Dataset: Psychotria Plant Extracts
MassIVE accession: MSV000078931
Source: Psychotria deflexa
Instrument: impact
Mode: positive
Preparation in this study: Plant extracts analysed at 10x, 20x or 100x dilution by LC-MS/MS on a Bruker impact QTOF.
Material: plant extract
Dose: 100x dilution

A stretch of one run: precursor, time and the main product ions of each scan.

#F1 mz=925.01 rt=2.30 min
strong (>30%): 922.01 923.01
medium (5-30%): 321.93 677.98 789.99
weak (<5%): 131.92 247.93 248.99 250.92 268.92 319.93 341.93 342.92 390.99 433.94 453.95 545.95 565.96 566.05 566.96 657.97 678.97 712.41 790.99 854.66 909.50 921.81 925.00

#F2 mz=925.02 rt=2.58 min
strong (>30%): 922.01 923.02
medium (5-30%): 453.95 677.97 789.99
weak (<5%): 95.01 97.81 175.98 242.04 330.97 340.92 433.95 451.95 454.93 473.97 545.95 565.96 566.94 657.96 658.98 675.98 678.98 679.99 790.98 921.38 921.89 922.28 923.14

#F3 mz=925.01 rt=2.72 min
strong (>30%): 922.01
medium (5-30%): 677.97 789.99 923.01
weak (<5%): 166.42 175.98 233.97 245.94 254.05 321.93 433.94 453.95 454.94 455.83 543.97 545.95 565.95 566.94 567.99 602.13 657.97 678.97 769.96 789.47 790.99 791.97 808.91 925.02

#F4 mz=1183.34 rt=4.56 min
strong (>30%): 301.07 302.07
medium (5-30%): 130.27 132.49 228.95 244.04 253.16 299.43 599.77 604.85 618.98 639.16 699.09 790.87 801.22 802.22 811.74 832.70 840.65 845.20 845.25 892.57 906.92 926.98 936.74 982.36 1064.84 1183.36

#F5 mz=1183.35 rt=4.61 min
strong (>30%): 301.07
medium (5-30%): 136.72 184.32 221.08 238.93 286.05 301.14 302.07 305.00 427.10 445.24 571.85 630.00 636.98 639.17 640.18 683.19 683.44 714.71 761.69 773.97 801.23 845.23 875.93 892.31 895.65 921.99 1183.32

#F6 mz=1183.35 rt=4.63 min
strong (>30%): 301.07 302.07
medium (5-30%): 100.77 113.25 116.37 150.91 152.23 169.34 171.28 177.05 189.59 203.18 286.04 303.08 304.08 519.24 642.71 645.80 683.19 775.60 792.15 795.02 801.21 824.69 845.26 846.77 901.96 1183.35

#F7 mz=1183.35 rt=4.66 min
strong (>30%): 301.07
medium (5-30%): 125.69 128.88 133.05 167.01 177.05 178.58 187.77 246.39 247.08 276.36 286.04 302.08 303.07 305.07 365.73 421.88 629.27 639.16 683.18 685.22 689.10 801.21 802.23 845.22 919.20 1183.30 1183.34

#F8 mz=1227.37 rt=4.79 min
strong (>30%): 301.07
medium (5-30%): 146.59 189.04 190.92 208.34 221.08 286.05 302.07 303.09 304.25 306.88 480.00 615.92 637.12 648.94 683.19 845.14 845.24 846.25 847.25 907.07 915.59 922.07 981.62 988.60 1044.89 1094.64 1097.97

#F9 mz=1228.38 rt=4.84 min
strong (>30%): 301.07
medium (5-30%): 302.07 683.20 845.25
weak (<5%): 99.35 119.28 124.67 138.10 181.73 198.09 205.74 221.08 227.20 252.85 267.39 267.93 286.05 300.44 303.57 304.08 402.91 684.19 760.56 770.58 847.25 855.50 975.16 1228.34

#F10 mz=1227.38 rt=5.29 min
strong (>30%): 301.07 302.07
medium (5-30%): 98.32 134.70 158.97 161.36 180.72 192.00 203.02 211.60 216.25 286.81 383.12 591.78 639.14 649.93 676.97 683.20 683.47 845.22 847.27 866.59 973.61 985.99 1066.24 1138.70 1195.37 1227.37

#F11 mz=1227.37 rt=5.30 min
strong (>30%): 301.07
medium (5-30%): 107.96 114.48 126.76 129.98 147.57 158.89 182.01 193.09 222.01 224.13 229.73 289.55 302.07 310.23 553.09 687.77 753.62 760.33 821.41 823.19 845.25 845.29 901.66 908.84 915.99 933.05 944.69

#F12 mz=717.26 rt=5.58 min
strong (>30%): 182.08 191.07 263.08 333.12 365.15 366.15
medium (5-30%): 132.06 163.08 165.05 183.08 192.07 207.09 247.09 261.07 264.08 277.10 277.13 287.11 295.11 296.11 305.13 315.11 335.12 337.16 338.17 347.14 367.15 717.26
